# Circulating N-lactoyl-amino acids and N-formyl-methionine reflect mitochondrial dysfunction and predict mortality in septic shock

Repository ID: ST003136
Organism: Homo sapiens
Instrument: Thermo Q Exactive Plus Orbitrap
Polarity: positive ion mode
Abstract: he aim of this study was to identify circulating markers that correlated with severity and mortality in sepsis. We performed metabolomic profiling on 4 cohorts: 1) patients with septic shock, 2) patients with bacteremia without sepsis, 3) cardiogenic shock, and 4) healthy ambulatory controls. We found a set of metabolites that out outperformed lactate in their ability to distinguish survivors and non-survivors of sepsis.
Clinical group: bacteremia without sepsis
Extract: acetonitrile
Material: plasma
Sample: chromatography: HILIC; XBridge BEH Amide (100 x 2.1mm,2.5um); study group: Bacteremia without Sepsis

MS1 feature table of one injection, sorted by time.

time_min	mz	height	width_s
5.51	633.787	1.4e5	7
5.51	235.036	1.4e5	10
5.51	176.954	1.2e5	14
5.53	404.866	1.2e6	5
5.53	459.897	1.2e6	6
5.53	592.921	1.0e6	5
5.53	464.906	1.0e6	5
5.53	687.888	9.8e5	5
5.53	589.911	9.4e5	5
5.53	494.944	8.9e5	5
5.53	491.934	8.8e5	5
5.53	319.910	7.4e5	6
5.53	306.889	7.4e5	6
5.53	292.970	7.4e5	5
5.53	297.978	6.7e5	3
5.53	502.843	6.6e5	5
5.53	692.898	5.5e5	5
5.53	324.918	5.0e5	6
5.53	221.933	5.0e5	6
5.53	366.911	4.8e5	6
5.53	401.856	4.6e5	5
5.53	562.863	4.4e5	5
5.53	461.895	3.8e5	5
5.53	406.864	3.8e5	6
5.53	594.919	3.7e5	5
5.53	591.909	3.5e5	5
5.53	362.855	3.3e5	3
5.53	518.874	3.3e5	5
5.53	464.887	3.3e5	5
5.53	368.926	3.0e5	5
5.53	363.901	2.9e5	5
5.53	303.879	2.9e5	3
5.53	499.832	2.7e5	5
5.53	600.819	2.6e5	7
5.53	153.003	2.5e5	5
5.53	796.775	2.5e5	5
5.53	406.845	2.3e5	6
5.53	504.822	2.2e5	6
5.53	504.841	2.1e5	6
5.53	136.963	1.9e5	10
5.53	365.916	1.8e5	5
5.53	564.843	1.6e5	6
5.53	695.783	1.6e5	6
5.53	662.818	1.5e5	6
5.53	597.808	1.4e5	6
5.55	94.932	4.8e5	9
5.55	425.001	4.3e5	3
5.55	349.089	3.0e5	3
5.55	86.909	1.5e5	18
5.57	246.004	1.0e6	6
5.57	308.984	8.9e5	3
5.57	172.031	7.4e5	5
5.57	155.041	7.3e5	5
5.57	305.965	7.0e5	5
5.57	209.987	6.1e5	5
5.57	152.022	5.2e5	5
5.57	343.981	4.8e5	6
5.57	136.993	3.2e5	12
5.57	179.877	1.9e5	15
5.57	176.886	1.7e5	14
5.59	241.095	3.7e5	5
5.59	227.949	1.8e5	8
5.59	476.763	1.4e5	15
5.59	534.785	1.4e5	14
5.59	248.002	1.2e5	5
5.59	334.815	8.4e4	12
5.59	88.039	6.9e4	5
5.61	232.842	1.1e6	7
5.61	276.832	8.1e5	19
5.61	376.788	7.2e5	7
5.61	182.058	5.7e5	5
5.61	316.785	4.8e5	7
5.61	412.764	4.4e5	6
5.61	298.045	3.7e5	5
5.61	203.139	3.6e5	5
5.61	234.840	3.1e5	7
5.61	278.830	2.7e5	10
5.61	405.079	2.3e5	5
5.61	152.037	2.0e5	7
5.61	414.762	1.4e5	16
5.61	194.117	1.1e5	7
5.63	203.087	9.6e5	9
5.63	208.119	5.9e5	8
5.63	476.744	4.6e5	5
5.63	414.744	3.3e5	6
5.63	178.951	3.2e5	6
5.63	378.786	2.5e5	8
5.63	370.754	2.0e5	6
5.63	210.122	1.9e5	6
5.63	478.742	1.9e5	6
5.63	576.700	1.9e5	5
5.63	638.699	1.9e5	5
5.63	288.075	1.8e5	5
5.63	338.832	1.6e5	7
5.63	77.073	1.5e5	5
5.63	213.063	1.5e5	6
5.63	676.655	1.3e5	5
5.63	81.045	7.1e4	6
5.65	152.141	3.5e5	5
5.65	233.933	3.4e5	5
5.65	175.108	3.2e5	5
5.65	205.118	2.1e5	5
5.65	176.128	1.5e5	5
5.65	100.112	7.6e4	5
5.67	163.110	1.1e6	5
5.67	237.181	9.7e5	5
5.67	341.330	8.9e5	4
5.67	170.092	8.2e5	11
5.67	74.060	7.5e5	5
5.67	370.230	6.3e5	4
5.67	161.129	6.0e5	5
5.67	111.148	6.0e5	5
5.67	144.102	4.7e5	7
5.67	379.286	3.6e5	5
5.67	197.975	2.3e5	5
5.69	229.155	3.9e5	7
5.69	160.134	3.3e5	4
5.71	122.964	1.1e6	3
5.71	291.128	8.2e5	6
5.71	154.084	8.0e5	3
5.71	274.910	6.2e5	5
5.71	83.060	5.7e5	6
5.73	204.968	1.1e6	6
5.73	301.035	7.5e5	7
5.73	282.071	7.4e5	5
5.73	718.948	5.8e5	10
5.73	546.955	5.5e5	10
5.73	439.160	4.2e5	9
5.73	800.951	3.8e5	13
5.73	142.045	3.3e5	6
5.75	257.143	1.2e6	5
5.75	575.495	9.6e5	5
5.75	694.987	9.5e5	9
5.75	471.976	9.5e5	5
5.75	776.027	9.1e5	7
5.75	717.986	9.0e5	5
5.75	268.975	8.4e5	23
5.75	534.975	8.0e5	5
5.75	669.478	7.2e5	5
5.75	104.956	7.0e5	9
5.75	299.984	6.3e5	5
5.75	799.988	5.8e5	7
5.75	78.046	5.2e5	6
5.75	186.982	5.1e5	23
5.75	225.157	4.9e5	5
5.75	298.025	4.5e5	6
5.75	710.961	4.5e5	10
5.75	588.479	4.4e5	5
5.75	881.991	3.8e5	5
5.75	288.079	3.6e5	6
5.75	640.939	3.3e5	8
5.75	255.986	3.1e5	9
5.75	206.076	2.7e5	6
5.77	553.980	1.2e6	6
5.77	244.006	1.1e6	6
5.77	696.030	1.0e6	6
5.77	391.980	8.8e5	6
5.77	555.986	8.8e5	5
5.77	534.493	7.7e5	6
5.77	637.990	7.0e5	5
5.77	535.497	6.5e5	6
5.77	546.474	6.4e5	7
5.77	778.033	6.3e5	6
5.77	505.473	6.3e5	6
5.77	473.983	6.3e5	6
5.77	698.500	6.2e5	5
5.77	576.499	6.1e5	6
5.77	76.039	5.9e5	7
5.77	125.077	5.6e5	8
5.77	858.031	5.2e5	5
5.77	616.497	5.2e5	6
5.77	628.958	5.1e5	8
5.77	657.498	5.0e5	7
5.77	165.100	4.6e5	7
5.77	430.103	4.1e5	9
5.77	301.990	4.0e5	6
5.77	860.036	4.0e5	5
5.77	617.500	3.8e5	6
5.77	628.477	3.8e5	6
5.77	159.996	3.5e5	6
5.77	492.042	2.6e5	5
5.77	494.496	2.4e5	6
5.77	147.003	2.3e5	10
5.77	105.581	2.0e5	9
5.79	744.478	1.0e6	17
5.79	90.977	6.9e5	34
5.79	776.990	5.7e5	9
5.79	587.957	4.7e5	8
5.79	104.979	4.3e5	17
5.79	187.082	4.3e5	15
5.79	843.522	3.0e5	8
5.79	821.987	2.4e5	8
5.80	691.496	1.2e6	16
5.80	87.977	8.1e5	36
5.80	105.028	8.1e5	10
5.80	147.022	6.9e5	36
5.80	622.977	5.8e5	11
5.80	93.667	3.6e5	9
5.80	576.478	2.8e5	9
5.80	135.003	2.6e5	15
5.80	745.624	2.3e5	31
5.82	732.498	1.1e6	11
5.82	773.499	1.1e6	6
5.82	75.444	1.1e6	16
5.82	937.003	9.1e5	8
5.82	960.964	8.1e5	8
5.82	814.500	6.9e5	9
5.82	884.022	6.3e5	10
5.82	500.992	5.9e5	20
5.82	78.107	5.8e5	9
5.82	704.980	5.8e5	7
5.82	84.556	5.7e5	8
5.82	792.964	4.6e5	9
5.82	978.004	4.1e5	8
5.82	786.984	4.0e5	8
5.82	244.954	3.8e5	23
5.82	87.218	3.6e5	9
5.82	715.957	2.5e5	6
5.82	598.990	2.2e5	31
5.84	855.001	1.2e6	10
5.84	802.020	9.7e5	8
5.84	638.012	9.5e5	14
5.84	896.002	8.2e5	10
5.84	919.963	7.8e5	20
5.84	797.459	7.3e5	15
5.84	908.483	7.2e5	9
5.84	268.852	6.7e5	15
5.84	949.485	6.3e5	7
5.84	867.482	5.4e5	10
5.84	879.462	5.2e5	14
5.84	268.949	5.1e5	8
5.84	989.983	4.2e5	15
5.84	761.518	3.8e5	16
5.84	810.916	3.4e5	7
5.84	551.952	2.8e5	6
5.84	87.749	2.6e5	23
5.84	96.329	2.0e5	5
5.84	271.419	1.9e5	20
5.86	251.137	1.1e6	7
5.86	351.020	6.0e5	10
5.86	278.944	2.9e5	29
5.86	600.018	2.0e5	9
5.88	207.014	7.8e5	6
5.88	816.020	2.9e5	5
5.90	540.992	1.2e6	6
5.90	499.990	1.1e6	5
5.90	789.022	1.1e6	6
5.90	652.015	1.0e6	5
5.90	581.992	1.0e6	6
5.90	459.031	9.5e5	6
5.90	523.097	9.5e5	5
5.90	663.996	8.5e5	6
5.90	488.009	8.4e5	5
5.90	687.103	8.1e5	5
5.90	871.025	8.0e5	5
5.90	693.016	7.4e5	7
5.90	253.015	6.8e5	5
5.90	593.973	6.6e5	6
5.90	675.976	6.3e5	5
5.90	634.975	6.1e5	5
5.90	172.980	6.0e5	36
5.90	541.033	5.9e5	5
5.90	775.019	5.8e5	5
5.90	371.020	5.5e5	6
5.90	929.067	5.1e5	6
5.90	734.019	5.1e5	5
5.90	603.035	4.8e5	6
5.90	511.970	4.6e5	9
5.90	458.987	4.5e5	5
5.90	757.980	4.4e5	6
5.90	652.516	3.8e5	6
5.90	101.071	3.5e5	6
5.90	722.037	3.1e5	6
5.92	377.028	7.2e5	6
5.92	552.971	5.8e5	6
5.92	186.909	4.3e5	36
5.92	640.034	2.9e5	5
5.94	446.050	6.2e5	9
5.94	528.053	6.2e5	7
5.94	110.071	5.6e5	8
5.94	610.055	5.2e5	7
5.94	272.006	4.4e5	18
5.94	268.971	3.8e5	14
5.94	105.008	3.7e5	8
5.94	692.058	1.9e5	6
5.94	268.937	1.8e5	7
5.96	282.044	1.2e6	8
5.96	364.047	1.1e6	8
5.96	128.949	9.2e5	20
5.96	251.983	4.6e5	36
5.96	78.107	4.3e5	9
5.96	304.026	3.9e5	8
5.96	84.556	3.5e5	8
5.96	212.972	3.3e5	31
5.96	105.999	2.8e5	6
5.96	354.009	2.5e5	15
5.96	603.985	1.9e5	5
5.98	399.033	1.2e6	6
5.98	481.036	1.1e6	6
5.98	340.991	1.1e6	6
5.98	232.017	9.4e5	5
5.98	422.994	7.6e5	6
5.98	563.038	7.0e5	7
5.98	257.009	6.7e5	6
5.98	106.050	6.2e5	6
5.98	396.023	6.0e5	6
5.98	587.001	5.8e5	5
5.98	645.041	5.4e5	5
5.98	478.025	5.3e5	6
5.98	560.029	4.9e5	5
5.98	984.925	4.8e5	16
5.98	337.981	4.5e5	6
5.98	669.002	3.8e5	5
5.98	727.043	3.8e5	8
5.98	504.997	3.7e5	6
6.00	155.043	8.8e5	7
6.00	186.984	8.1e5	36
6.00	259.028	6.6e5	7
6.00	362.095	6.6e5	5
6.00	133.061	5.9e5	6
6.00	423.034	3.9e5	5
6.00	642.032	2.3e5	5
6.00	587.040	2.2e5	5
6.01	341.031	9.6e5	6
6.01	768.939	2.5e5	17
6.01	510.937	2.3e5	11
6.01	534.411	2.2e5	9
6.01	317.924	1.6e5	10
6.03	481.915	3.8e5	16
6.03	414.109	3.6e5	5
6.03	648.891	1.4e5	8
6.05	217.082	6.3e5	5
6.07	128.949	1.1e6	24
6.07	615.912	9.7e5	21
6.07	294.938	6.4e5	25
6.07	504.888	6.2e5	14
6.07	128.947	3.9e5	24
6.07	955.905	3.7e5	15
6.07	400.903	3.6e5	21
6.07	482.906	3.4e5	21
6.07	128.904	2.9e5	28
6.07	680.876	2.7e5	8
6.07	415.959	2.6e5	20
6.07	129.003	2.5e5	20
6.07	692.854	2.4e5	6
6.07	721.875	2.3e5	7
6.07	340.882	2.1e5	6
6.07	821.919	1.5e5	10
6.09	296.009	1.2e6	6
6.09	586.891	1.1e6	20
6.09	668.894	1.1e6	18
6.09	214.056	9.1e5	6
6.09	274.911	7.9e5	10
6.09	253.999	6.6e5	5
6.09	630.082	5.0e5	5
6.09	548.079	4.5e5	5
6.09	803.879	3.5e5	8
6.09	296.060	3.3e5	7
6.09	460.015	3.0e5	3
6.09	844.880	2.9e5	6
6.09	926.883	2.7e5	14
6.09	186.978	2.7e5	14
6.09	410.904	2.4e5	9
6.09	309.129	2.0e5	5
6.09	657.916	1.2e5	8
6.11	384.073	1.1e6	6
6.11	128.949	1.0e6	16
6.11	302.070	9.0e5	6
6.11	176.103	7.5e5	6
6.11	739.418	4.3e5	17
6.11	378.062	4.2e5	8
6.11	296.918	2.2e5	13
6.11	522.929	2.2e5	9
6.11	114.066	1.9e5	9
6.11	208.939	1.9e5	6
6.11	88.076	1.6e5	10
6.13	182.115	1.0e6	6
6.13	563.431	4.7e5	25
6.13	422.885	4.7e5	14
6.13	873.901	3.6e5	11
6.13	885.882	2.5e5	16
6.13	575.413	2.5e5	8
6.13	616.414	2.2e5	5
6.13	762.878	2.2e5	10
6.13	135.003	2.0e5	14
6.15	633.454	1.1e6	10
6.15	592.452	9.8e5	10
6.15	130.958	9.6e5	37
6.15	820.920	9.1e5	16
6.15	460.924	7.3e5	22
6.15	768.439	5.0e5	11
6.15	451.906	3.5e5	14
6.15	657.415	2.7e5	16
6.15	186.911	2.7e5	14
6.15	551.953	2.6e5	18
6.15	169.980	2.4e5	18
6.15	472.940	1.5e5	13
6.17	270.977	1.2e6	36
6.17	551.451	9.5e5	21
6.17	738.917	9.2e5	17
